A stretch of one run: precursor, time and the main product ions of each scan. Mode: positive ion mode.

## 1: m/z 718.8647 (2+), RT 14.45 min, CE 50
187.1074: 119
227.3363: 97
228.4174: 1000
270.7556: 106
294.0613: 88
325.6080: 100
652.7145: 99
718.8643: 280

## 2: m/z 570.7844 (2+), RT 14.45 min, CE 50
129.1024: 370
190.7959: 109
228.4173: 1000
769.3849: 140
798.6415: 112

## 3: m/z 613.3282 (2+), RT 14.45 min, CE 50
129.1023: 99
166.0612: 80
167.0930: 158
178.1343: 86
185.1665: 60
193.1083: 68
195.0881: 178
222.0877: 90
223.1546: 65
228.3942: 142
228.4247: 1000
239.1147: 419
256.7673: 75
262.1418: 99
267.1568: 70
352.1982: 161
358.3327: 60
375.2240: 96
613.3349: 101
627.5127: 79

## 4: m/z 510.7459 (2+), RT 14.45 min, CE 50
112.0874: 229
200.0563: 198
228.4061: 1000
228.4511: 308
302.8159: 186
351.4770: 187

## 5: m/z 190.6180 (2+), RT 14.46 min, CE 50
56.0493: 81
67.0543: 24
83.0604: 23
84.0807: 1000
85.0844: 20
86.0962: 83
93.0445: 21
95.0606: 33
110.0711: 493
156.0766: 429
228.4030: 30
228.4343: 31

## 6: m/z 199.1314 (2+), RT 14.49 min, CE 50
56.0494: 73
67.0541: 48
70.0286: 54
83.0603: 28
84.0444: 25
84.0806: 1000
85.0841: 29
86.0963: 93
95.0603: 33
110.0711: 505
116.0341: 71
156.0766: 432
228.4139: 31
251.1499: 26
269.1601: 40

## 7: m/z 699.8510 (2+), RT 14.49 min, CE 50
171.0762: 236
204.3027: 160
228.4267: 1000
388.2206: 262
422.2995: 168
561.7390: 157
699.8491: 251
705.0648: 166
983.4875: 548
1011.4756: 281

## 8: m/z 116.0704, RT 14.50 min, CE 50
70.0650: 1000
116.0704: 203

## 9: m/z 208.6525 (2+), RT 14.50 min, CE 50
56.0494: 42
60.0555: 103
67.0542: 56
69.0698: 76
70.0650: 921
84.0444: 41
84.0807: 1000
85.0648: 66
86.0964: 153
112.0869: 194
115.0867: 37
129.1018: 81
130.0862: 131
138.1278: 42
140.0818: 44
157.1080: 126
174.1353: 41
183.1493: 80
225.1717: 45
228.4097: 133
242.1974: 103
270.1949: 37

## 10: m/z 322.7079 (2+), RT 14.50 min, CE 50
68.2673: 25
70.0652: 93
72.0807: 108
84.0807: 1000
86.0963: 182
94.3087: 24
95.7967: 23
102.0550: 23
116.0707: 33
129.1023: 75
129.5199: 25
161.9596: 22
175.1194: 103
201.1237: 56
228.3972: 126
228.4292: 319
271.1774: 33
459.5153: 32
516.3160: 95

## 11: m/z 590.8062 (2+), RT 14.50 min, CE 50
127.0874: 177
129.1023: 251
130.0863: 118
147.1127: 134
171.0768: 147
228.4174: 1000
244.1665: 215
244.2011: 100
280.8217: 112
405.2107: 111
419.3743: 104
542.2689: 130
590.8094: 297
712.3357: 208
761.3698: 123
852.4272: 230
909.4550: 151

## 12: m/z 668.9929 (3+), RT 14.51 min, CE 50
187.1072: 285
206.3570: 148
225.9413: 164
228.4110: 819
397.4794: 144
563.9614: 208
647.6574: 1000
647.9969: 635
681.8384: 173
784.3845: 192
844.8865: 147

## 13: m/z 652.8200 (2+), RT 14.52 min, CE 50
228.3970: 265
228.4279: 1000
314.3033: 159
535.5843: 155
713.7966: 143

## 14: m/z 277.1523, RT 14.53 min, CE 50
56.0494: 34
84.0807: 1000
85.0839: 668
129.1021: 41
130.1058: 46
260.1317: 43

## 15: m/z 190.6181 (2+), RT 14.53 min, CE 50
56.0494: 63
69.0699: 22
83.0605: 21
84.0807: 1000
86.0964: 70
95.0603: 40
110.0712: 463
156.0767: 368
228.4176: 121
251.1523: 20
269.1624: 22

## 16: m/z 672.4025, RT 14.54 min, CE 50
117.1429: 175
211.9669: 248
228.4249: 1000
626.6757: 184

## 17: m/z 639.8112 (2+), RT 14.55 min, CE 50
171.0762: 213
213.9302: 120
228.3906: 121
228.4170: 1000
288.7198: 107
582.3002: 436
586.5535: 118
639.8057: 566

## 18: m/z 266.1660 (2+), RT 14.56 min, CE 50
59.0576: 49
60.0558: 90
69.0697: 107
70.0650: 563
72.0804: 54
84.0807: 1000
86.0961: 73
110.0714: 199
112.0871: 110
115.0865: 68
129.1020: 120
130.0863: 115
140.0807: 51
154.6913: 53
157.1080: 63
174.1353: 82
225.1714: 117
228.3974: 152
228.4295: 290
242.1979: 78
249.1352: 71
385.2187: 49

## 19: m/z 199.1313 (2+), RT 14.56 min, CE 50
56.0496: 74
67.0543: 35
70.0287: 42
70.0650: 25
72.0809: 34
84.0441: 31
84.0807: 1000
86.0961: 109
95.0605: 59
110.0712: 496
116.0343: 53
117.5729: 23
156.0766: 473
157.0796: 23
228.4038: 40
269.1623: 39

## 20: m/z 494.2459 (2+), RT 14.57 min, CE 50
104.1037: 59
108.9632: 55
129.1029: 82
148.0833: 54
228.4172: 1000
230.2508: 56
231.1247: 71
272.4503: 51
609.6328: 57

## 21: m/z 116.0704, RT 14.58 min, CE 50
70.0650: 1000
116.0704: 216

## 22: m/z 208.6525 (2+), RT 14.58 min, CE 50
56.0497: 39
60.0555: 113
65.0604: 36
67.0540: 36
69.0698: 91
70.0650: 1000
84.0443: 48
84.0806: 978
85.0648: 65
86.0964: 192
98.0601: 41
112.0867: 205
129.1026: 96
130.0862: 131
138.1279: 33
157.1082: 105
174.1343: 58
183.1488: 86
225.1703: 85
228.4225: 63
242.1974: 82
270.1950: 52

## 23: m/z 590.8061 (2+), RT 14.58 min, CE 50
126.8819: 129
127.0866: 154
129.1031: 195
144.6988: 101
228.4178: 1000
316.5834: 104
440.5469: 115
590.8094: 186
937.4606: 134

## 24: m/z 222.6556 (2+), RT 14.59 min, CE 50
60.0555: 263
70.0650: 1000
84.0808: 104
86.0964: 101
94.4460: 40
95.0207: 46
110.0707: 54
110.3667: 45
112.0878: 46
116.0709: 55
175.1191: 128
222.6576: 50
225.1708: 45
228.4019: 396
228.4346: 339
288.2058: 67
367.1116: 41

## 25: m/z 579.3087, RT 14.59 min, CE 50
70.0651: 173
112.6820: 89
128.1192: 88
145.4116: 84
147.7162: 86
152.2315: 89
228.4175: 1000
405.9365: 87

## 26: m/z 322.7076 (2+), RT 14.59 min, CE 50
70.0650: 158
72.0813: 102
84.0807: 1000
86.0969: 216
120.4970: 107
175.1192: 135
228.4174: 745
260.7710: 122
275.4112: 101
290.3779: 106

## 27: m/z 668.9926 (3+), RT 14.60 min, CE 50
182.3387: 333
228.4070: 804
595.3781: 319
647.6642: 1000
647.9953: 651
803.6816: 358

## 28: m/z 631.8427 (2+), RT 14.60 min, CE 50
142.2488: 137
159.2703: 160
181.1004: 115
228.4175: 1000
261.1987: 146
631.8423: 235
716.4443: 146

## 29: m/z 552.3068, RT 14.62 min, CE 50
71.6478: 229
79.3857: 254
83.7366: 244
84.0807: 272
153.5719: 214
228.3835: 719
228.4321: 1000
332.0184: 296

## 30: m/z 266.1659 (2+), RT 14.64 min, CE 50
60.0556: 124
63.2231: 53
67.0542: 57
70.0650: 618
84.0806: 1000
86.0965: 84
88.0394: 78
98.0606: 48
110.0713: 214
112.0872: 138
129.1022: 193
130.0865: 138
157.1091: 97
174.1348: 88
183.1491: 61
208.4689: 47
225.1711: 160
228.3990: 158
228.4323: 249
242.1967: 76
323.5715: 47
334.6603: 48

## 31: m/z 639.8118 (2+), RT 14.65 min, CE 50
143.0824: 205
171.0769: 372
215.8327: 150
228.4255: 843
274.2249: 147
352.7165: 156
353.9439: 153
582.3018: 465
582.8027: 391
631.3068: 303
639.8199: 1000
950.4671: 454
1038.2251: 171

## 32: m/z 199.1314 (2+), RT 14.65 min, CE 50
56.0494: 110
56.2635: 65
70.0288: 132
70.0648: 73
72.0806: 172
74.0964: 108
81.7955: 69
84.0807: 1000
85.0392: 86
86.0965: 234
110.0709: 339
116.0343: 159
156.0769: 312
157.2709: 83
228.4009: 267
228.4331: 300
232.5273: 76
253.6942: 88
325.2527: 81

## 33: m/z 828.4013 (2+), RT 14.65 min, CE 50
171.0763: 469
184.3678: 108
228.3952: 277
228.4263: 1000
300.1195: 193
388.2175: 251
475.8525: 127
650.2004: 130
1240.6025: 219
1268.5765: 130

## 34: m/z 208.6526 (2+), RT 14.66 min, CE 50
60.0444: 265
70.0651: 1000
70.1531: 95
84.0446: 281
84.0806: 850
86.0964: 146
112.0870: 190
122.4598: 92
158.5509: 93
181.0970: 141
191.8664: 95
218.9830: 99
225.1713: 106
228.4037: 496
228.4349: 275
242.1968: 118
292.6025: 101

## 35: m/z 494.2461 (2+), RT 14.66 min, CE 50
120.7886: 47
129.1027: 160
147.0171: 54
158.0926: 74
173.0556: 56
175.1193: 91
228.4176: 1000
331.2089: 54
348.2581: 55
372.7029: 99
446.2352: 94

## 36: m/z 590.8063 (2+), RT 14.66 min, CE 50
129.5230: 138
228.4172: 1000
1094.3623: 173

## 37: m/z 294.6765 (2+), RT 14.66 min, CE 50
84.0807: 1000
86.0963: 119
130.0862: 121
194.1918: 117
214.1302: 100
228.4105: 375

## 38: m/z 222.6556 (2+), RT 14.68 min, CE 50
54.7695: 102
60.0557: 275
70.0650: 1000
86.0966: 202
148.3261: 110
175.1187: 168
228.4118: 521
347.9643: 126

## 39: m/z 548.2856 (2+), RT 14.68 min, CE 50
138.3524: 363
228.3938: 769
228.4418: 1000
306.2276: 378
548.2804: 841

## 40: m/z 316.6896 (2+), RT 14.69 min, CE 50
70.0652: 179
72.2019: 56
73.3465: 65
74.0601: 201
79.8111: 67
84.0807: 1000
86.0965: 233
112.0856: 72
120.0815: 70
129.1027: 134
130.0865: 167
155.8988: 64
176.4628: 62
223.1184: 109
228.4039: 67
241.1306: 181
258.1579: 118

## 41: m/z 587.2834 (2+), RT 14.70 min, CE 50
126.5604: 263
129.3553: 217
143.0804: 245
158.0925: 316
170.9953: 244
199.0373: 282
228.4027: 1000
228.4350: 689
238.1156: 244
261.7940: 251
501.2609: 261
587.2808: 438
872.6601: 313

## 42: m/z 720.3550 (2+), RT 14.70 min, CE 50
171.0762: 149
228.4174: 1000
229.7149: 86
349.0190: 74
383.9864: 67
393.4680: 59
438.2377: 65
634.8006: 88
720.3543: 406
824.4799: 77
984.4583: 73

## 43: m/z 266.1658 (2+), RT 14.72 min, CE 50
60.0556: 99
67.0541: 55
69.0698: 114
70.0650: 586
84.0807: 1000
86.0963: 98
88.0394: 42
110.0710: 193
112.0866: 143
129.1021: 183
130.0865: 95
147.1124: 57
157.1087: 104
174.1356: 73
183.1486: 54
225.1711: 78
228.4253: 194
242.1983: 89
249.1359: 62
270.1937: 36
313.2354: 52
385.2189: 47

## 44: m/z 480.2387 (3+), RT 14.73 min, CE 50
150.0545: 316
173.5885: 290
228.4003: 787
228.4328: 1000
366.8505: 258
634.7953: 458

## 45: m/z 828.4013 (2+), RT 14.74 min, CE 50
171.0761: 996
218.1502: 196
228.4172: 1000
242.1147: 210
247.9118: 134
275.1716: 154
300.1180: 256
388.2192: 686
464.9555: 159
756.3790: 143
1240.6021: 523
1241.5801: 157
1268.5880: 296
1451.8116: 166
1512.7188: 179

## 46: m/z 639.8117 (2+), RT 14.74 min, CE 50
171.0771: 325
217.3946: 197
228.4007: 664
228.4328: 938
434.8616: 215
551.1172: 264
639.8115: 1000
1117.5386: 248

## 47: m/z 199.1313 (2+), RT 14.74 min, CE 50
51.0498: 91
70.0652: 141
71.4543: 94
72.0806: 163
73.6188: 88
74.0966: 113
84.0806: 1000
86.0001: 81
86.0962: 576
92.3188: 77
110.0710: 533
116.0342: 149
156.0768: 160
167.5538: 90
179.4712: 110
228.4090: 145
288.0664: 94

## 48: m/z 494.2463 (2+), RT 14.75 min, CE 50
129.1026: 973
145.0609: 389
173.0562: 507
175.1193: 347
228.4221: 1000
331.2096: 665
372.7040: 552
446.2334: 549
789.6506: 311

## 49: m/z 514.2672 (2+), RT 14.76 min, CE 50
189.0889: 155
228.4100: 1000
354.3857: 141
420.6985: 136
574.6758: 152

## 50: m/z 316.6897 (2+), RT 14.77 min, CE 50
69.0335: 35
70.0650: 223
72.0809: 41
74.0599: 219
84.0442: 38
84.0806: 1000
86.0962: 166
88.0395: 34
95.0604: 46
112.0869: 59
115.0867: 60
129.1023: 149
130.0859: 148
147.1126: 50
197.1029: 57
199.1079: 46
223.1206: 37
228.4261: 73
241.1289: 205
258.1562: 116
486.2672: 44
579.7753: 31

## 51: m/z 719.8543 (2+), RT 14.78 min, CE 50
160.0872: 57
163.8158: 46
171.0764: 211
175.1185: 109
228.4146: 199
277.8188: 48
541.2556: 178
549.7715: 85
617.9684: 54
626.2924: 137
634.8024: 290
635.2983: 48
719.8543: 1000
871.3939: 67
984.4370: 114
1091.1198: 53

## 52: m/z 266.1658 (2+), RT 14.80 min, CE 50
70.0650: 312
72.0813: 62
84.0806: 1000
91.8217: 68
108.9780: 63
110.0708: 368
112.0870: 79
120.0793: 71
129.1027: 146
140.0789: 63
152.0616: 60
152.5197: 58
189.0089: 70
228.4183: 260
231.1253: 141
249.1342: 130
489.3538: 68

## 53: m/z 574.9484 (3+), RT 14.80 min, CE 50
228.4102: 1000
947.6691: 541

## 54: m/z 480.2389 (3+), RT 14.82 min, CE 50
171.0762: 208
205.0013: 203
228.4264: 1000
318.6548: 212
501.2424: 626
578.2791: 433
634.7938: 379

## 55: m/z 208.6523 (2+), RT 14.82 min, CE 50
57.3566: 43
60.0556: 79
67.0542: 93
69.0697: 94
70.0650: 534
74.9838: 47
84.0445: 89
84.0806: 1000
86.0966: 201
112.0868: 52
119.0216: 44
119.6261: 44
156.1114: 47
157.1089: 49
167.3840: 43
175.1190: 105
181.0973: 121
228.4037: 216
228.4350: 156
288.2037: 80

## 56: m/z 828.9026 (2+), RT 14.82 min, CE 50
171.0767: 1000
225.2285: 232
228.4080: 684
228.4340: 367
230.7415: 247
242.1131: 267
388.2204: 796
647.8201: 247
650.3584: 233
756.3640: 294
756.8776: 474
828.9073: 523
1240.6060: 810
1241.6239: 348
1575.4033: 352
1656.9344: 321

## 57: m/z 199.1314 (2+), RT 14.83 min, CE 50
61.1400: 125
63.7318: 120
69.0696: 288
70.0650: 141
72.0806: 131
74.0966: 144
84.0806: 1000
85.0401: 142
86.0962: 812
110.0716: 532
179.6117: 124
191.4152: 123
228.3990: 292
228.4300: 763
372.9740: 117

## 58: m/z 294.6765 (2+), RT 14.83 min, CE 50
70.0650: 183
81.8860: 78
84.0805: 1000
86.0963: 207
90.2597: 73
115.0866: 97
130.0864: 103
197.1046: 198
214.1297: 81
226.6602: 80
228.4249: 475
387.7062: 71
567.7958: 82

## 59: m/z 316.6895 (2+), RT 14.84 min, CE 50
68.0494: 45
70.0652: 219
72.0807: 47
74.0601: 174
84.0807: 1000
86.0963: 188
95.0603: 44
112.0871: 112
129.1024: 148
130.0863: 173
147.1122: 62
162.6901: 46
197.1027: 82
223.1207: 59
226.1192: 47
228.4080: 118
241.1288: 220
258.1564: 87
307.0230: 45
414.2827: 47
486.2665: 68
526.4919: 47

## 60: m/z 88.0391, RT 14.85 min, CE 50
42.0338: 1000
70.0287: 251
88.0392: 535

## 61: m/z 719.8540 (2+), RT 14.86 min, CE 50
169.1098: 66
171.0771: 224
175.1199: 58
228.4135: 157
278.7434: 44
483.0408: 46
541.2548: 155
626.2925: 124
626.7861: 73
634.8080: 238
635.3090: 128
685.3503: 51
719.8534: 1000

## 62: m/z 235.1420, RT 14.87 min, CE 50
56.0493: 47
84.0807: 1000
85.0839: 968
110.0711: 43
129.1017: 33
130.1059: 57
131.0896: 24
218.1211: 28

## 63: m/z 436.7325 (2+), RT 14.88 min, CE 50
98.2494: 106
98.9295: 88
98.9385: 99
101.0709: 139
129.1022: 334
180.1595: 94
190.8392: 111
228.3949: 164
228.4268: 1000
372.7082: 134
446.2362: 156
644.4158: 124

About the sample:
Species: Escherichia coli
MS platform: Thermo Orbitrap Exploris 240
Time: 0 h
Treatment: untreated growth control
Strain: clinical isolate
Material: culture supernatant
Dataset: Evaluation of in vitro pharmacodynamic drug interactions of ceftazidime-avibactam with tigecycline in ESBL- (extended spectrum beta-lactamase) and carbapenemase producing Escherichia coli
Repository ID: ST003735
